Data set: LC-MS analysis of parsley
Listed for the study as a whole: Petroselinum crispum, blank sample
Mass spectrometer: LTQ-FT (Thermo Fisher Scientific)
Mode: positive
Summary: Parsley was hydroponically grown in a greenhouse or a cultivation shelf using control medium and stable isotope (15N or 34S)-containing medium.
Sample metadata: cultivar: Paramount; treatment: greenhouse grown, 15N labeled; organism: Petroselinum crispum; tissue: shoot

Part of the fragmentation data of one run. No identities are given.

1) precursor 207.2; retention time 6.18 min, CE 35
151.0 100
189.1 51
133.0 49
145.1 30
89.0 26
147.0 8
129.0 7
165.0 7
179.0 6
161.0 5
176.1 4
123.2 4
100.8 4
177.1 3
111.0 3
149.1 2

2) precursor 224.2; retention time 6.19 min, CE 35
182.9 100
207.1 62
206.1 7
182.3 6
208.1 6
177.9 5
200.8 5
165.1 2

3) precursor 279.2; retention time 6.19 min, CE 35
205.0 100
149.0 44
261.0 43
167.0 20
237.8 14
204.4 13
233.0 9
221.2 5
219.2 5
187.2 5
251.0 4
197.0 4
243.3 4
131.1 3
203.0 3
122.8 2
90.8 2

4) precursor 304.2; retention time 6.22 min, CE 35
262.9 100
286.2 74
287.1 62
258.9 21
258.1 18
280.9 18
263.9 14
283.3 9
203.0 7
292.4 5
199.0 5
245.4 5
274.1 4
149.1 4
113.2 4
218.8 4
165.9 3
199.9 3

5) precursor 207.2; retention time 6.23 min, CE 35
151.0 100
189.1 59
133.1 50
145.0 37
89.0 24
147.0 12
128.9 9
179.0 7
176.1 4
111.0 4
161.1 3
123.0 3
107.0 2
177.0 2
83.0 2

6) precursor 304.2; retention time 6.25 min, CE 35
286.9 100
262.9 90
286.1 44
259.0 38
263.8 21
281.0 10
276.2 8
202.9 7
218.9 7
257.9 7
279.7 5
274.3 5
112.9 5
273.2 4
293.2 4
199.2 4
214.2 4
260.0 4

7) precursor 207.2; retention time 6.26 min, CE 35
151.1 100
133.1 54
189.0 50
145.0 36
89.0 22
146.9 8
129.0 7
179.1 5
160.9 4
165.2 4
137.1 4
119.0 3
111.0 3
100.8 3
166.0 3
176.1 3
107.0 2
186.3 2

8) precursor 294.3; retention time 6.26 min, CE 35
249.0 100
252.8 5
276.2 4
172.9 2

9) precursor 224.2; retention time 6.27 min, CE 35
182.9 100
207.1 57
206.3 12
200.8 7
208.1 7
178.0 6
164.1 3

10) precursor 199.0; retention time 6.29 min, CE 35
82.9 100
96.9 93
158.0 86
180.8 86
121.0 78
95.0 63
111.0 56
107.0 55
81.0 55
69.0 52
93.0 49
99.8 36
128.0 36
163.1 32
114.1 31
85.7 30
125.0 27
79.0 24

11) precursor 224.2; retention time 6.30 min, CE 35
182.9 100
207.0 62
206.0 8
178.0 7
208.0 6
200.7 5

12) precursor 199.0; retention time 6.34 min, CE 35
83.0 100
97.0 97
157.8 83
181.1 70
95.0 69
107.0 67
69.0 63
81.0 62
121.1 61
110.9 50
93.0 49
100.0 49
163.2 36
114.0 33
128.1 28
125.0 27
85.9 25
79.0 24

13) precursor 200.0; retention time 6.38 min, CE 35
158.8 100
182.1 2

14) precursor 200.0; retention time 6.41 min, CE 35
158.8 100
181.9 2

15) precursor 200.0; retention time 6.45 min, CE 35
158.8 100
182.1 3
183.1 2

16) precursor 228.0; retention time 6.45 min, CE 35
186.9 100
210.0 4
211.1 3
191.1 3

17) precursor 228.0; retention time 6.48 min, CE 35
186.8 100
210.1 5
209.2 4
182.1 2

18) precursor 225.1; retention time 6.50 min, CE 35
207.0 100
184.0 71
209.0 31
104.9 26
208.1 25
179.1 25
183.3 21
147.0 19
189.1 15
165.0 15
108.9 10
166.6 9
197.1 9
155.3 8
210.9 7
152.9 5
161.2 5
201.6 5

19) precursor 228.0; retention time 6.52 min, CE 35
186.9 100
210.0 6
209.0 5
191.1 3
169.0 3
211.1 2

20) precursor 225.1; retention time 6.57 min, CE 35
207.0 100
183.9 88
208.0 35
179.1 33
183.0 27
209.1 20
147.1 18
105.0 18
189.1 15
123.1 8
151.1 7
201.9 7
197.0 7
165.2 6
210.9 6
115.3 5
167.0 5
99.1 5

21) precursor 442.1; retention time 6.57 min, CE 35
423.5 100
401.2 95
396.4 94
361.1 45
365.4 38
175.0 33
245.3 29
383.2 27
411.6 26
194.9 22
168.9 19
424.2 18
269.0 17
428.7 17
395.5 17
362.7 14
305.4 13
315.5 13

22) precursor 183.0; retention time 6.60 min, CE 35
141.9 100
165.1 21
147.0 12
123.0 4

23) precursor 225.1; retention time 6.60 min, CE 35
207.0 100
184.0 84
179.1 24
208.2 20
182.9 17
105.0 16
165.1 16
147.1 14
189.0 14
209.1 13
197.1 11
113.2 5
201.7 5
81.1 4
127.1 4
143.0 4
168.9 4
166.0 4

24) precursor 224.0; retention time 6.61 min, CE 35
182.9 100
207.1 27
208.0 13
206.4 11
200.9 6
152.0 5
178.0 4
196.2 4
153.1 3
179.9 2

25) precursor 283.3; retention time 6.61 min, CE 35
265.3 100
247.3 47
237.0 38
242.0 18
133.0 17
94.9 17
241.0 17
121.1 16
135.1 14
88.9 12
107.0 10
177.0 10
137.1 10
213.2 10
195.1 9
267.1 8
109.1 8
123.0 8

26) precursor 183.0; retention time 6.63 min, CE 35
141.8 100
164.9 20
147.0 10
123.0 3

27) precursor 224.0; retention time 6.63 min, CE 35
182.9 100
207.0 27
208.0 7
200.8 6
177.7 5
206.2 5
165.1 4
192.8 3
205.5 3
164.1 2
196.3 2
181.0 2

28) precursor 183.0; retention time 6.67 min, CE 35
141.9 100
165.0 18
147.0 10
123.0 3

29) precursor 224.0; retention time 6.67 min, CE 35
183.0 100
207.1 27
208.1 10
206.1 6
200.8 6
177.8 5
195.1 4
153.0 4
152.0 3
165.1 2
205.4 2

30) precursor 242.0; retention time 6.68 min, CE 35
200.9 100
224.2 48
223.3 30
225.0 20
214.2 14
109.0 9
229.9 8
197.2 7
213.2 7
195.1 7
185.0 6
206.0 5
182.1 5
222.0 4
81.2 4
205.0 4
99.1 4
187.1 4
